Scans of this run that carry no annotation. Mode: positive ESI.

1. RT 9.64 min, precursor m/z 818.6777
mz,intensity
261.221,5
262.224,5
517.425,13
518.430,35
519.437,62
520.445,93
521.449,100
522.460,48
523.464,47
543.441,5
544.445,18
545.451,27
546.459,24
547.464,30
548.474,6
549.482,8
572.477,16
573.482,24
574.492,22
575.495,27
599.503,12
600.507,46
601.511,88
602.523,19
603.526,27
783.677,16
800.689,6
801.688,80

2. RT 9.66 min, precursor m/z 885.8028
mz,intensity
59.066,7
116.142,4
278.226,8
341.305,7
527.478,10
545.499,8
574.496,29
575.503,11
583.522,7
585.458,7
586.461,8
587.468,10
588.467,23
589.481,6
591.545,5
601.521,100
602.525,9
603.529,25
605.548,8
613.474,6
613.501,5
614.485,24
850.697,13
867.710,7
867.770,27
867.813,7
868.716,100
868.756,7

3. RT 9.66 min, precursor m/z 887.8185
mz,intensity
88.113,15
575.504,47
576.507,100
578.521,3
602.521,5
604.541,4
614.487,4
870.727,27

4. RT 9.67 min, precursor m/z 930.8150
mz,intensity
339.288,2
589.522,3
591.545,3
597.483,2
599.512,2
601.519,15
603.536,8
605.520,2
615.532,2
617.526,25
619.533,2
629.512,4
631.525,41
633.545,17
643.541,2
657.535,4
848.681,13
895.772,2
912.827,2
913.777,13
913.826,2
927.835,2
930.810,100

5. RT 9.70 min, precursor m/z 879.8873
mz,intensity
102.128,18
371.105,15
550.489,19
551.489,28
561.502,27
563.504,29
564.491,15
564.510,41
564.534,13
565.524,14
566.523,16
577.518,24
578.525,45
579.496,18
580.506,30
592.495,25
592.548,19
593.510,20
605.522,23
606.519,100
620.534,15
656.568,14
844.740,20
844.777,17
862.703,24
862.744,42
862.788,14
879.879,74

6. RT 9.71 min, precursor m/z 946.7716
mz,intensity
599.505,7
601.518,33
602.523,14
603.533,35
604.534,12
605.542,13
617.520,5
619.527,5
627.542,6
629.552,36
631.564,30
645.549,12
646.550,29
647.512,4
647.554,44
648.570,9
649.565,9
893.793,6
897.758,14
911.808,100
929.750,4
929.815,22

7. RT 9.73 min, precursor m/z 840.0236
mz,intensity
88.113,100
89.116,38
90.116,6
116.144,21
523.477,4
524.472,17
550.490,11
551.486,12
552.499,25
565.486,9
566.484,16
577.514,6
577.538,6
578.519,39
579.528,75
580.526,67
607.542,4
608.556,6
771.639,5
822.707,6
822.732,20
822.770,3

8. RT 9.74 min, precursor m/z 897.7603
mz,intensity
261.219,1
262.223,1
263.233,1
264.238,1
550.503,1
552.509,1
577.516,1
578.525,1
580.540,2
597.484,2
598.493,6
599.496,12
600.501,15
601.510,9
602.513,6
603.529,1
605.548,1
606.550,2
615.497,3
617.514,2
862.720,1
879.724,1
880.736,15
897.762,100

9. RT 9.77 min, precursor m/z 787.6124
mz,intensity
184.072,97
769.594,100

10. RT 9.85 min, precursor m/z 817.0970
mz,intensity
311.257,13
495.432,6
495.457,6
517.426,19
517.449,9
519.424,38
519.446,95
521.456,100
534.525,45
543.432,27
543.448,9
545.451,62
547.477,60
549.493,73
551.499,13
573.485,5
573.506,18
575.497,25
575.509,5
575.523,9
577.507,58
577.535,23
599.489,26
599.514,28
601.532,69
799.683,37
799.719,11
801.717,16

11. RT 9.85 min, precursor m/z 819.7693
mz,intensity
263.239,5
519.443,47
520.446,69
521.457,74
522.460,100
523.473,11
524.478,20
545.458,41
546.461,73
547.474,34
548.477,61
549.488,4
550.494,7
573.490,27
574.492,61
575.505,25
576.508,55
601.521,31
602.524,76
603.534,5
604.539,10
784.692,8
802.701,37
817.102,4

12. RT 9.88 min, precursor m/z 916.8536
mz,intensity
88.114,100
89.117,20
116.144,30
549.485,7
575.505,4
577.525,3
599.501,3
601.525,15
602.524,6
603.535,56
604.538,22
605.542,29
615.501,7
617.412,9
617.512,70
619.528,7
643.428,5
645.439,5
671.463,6
881.747,4
881.769,6
899.770,43

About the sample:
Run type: pooled QC
Method: positive ion mode
Dataset: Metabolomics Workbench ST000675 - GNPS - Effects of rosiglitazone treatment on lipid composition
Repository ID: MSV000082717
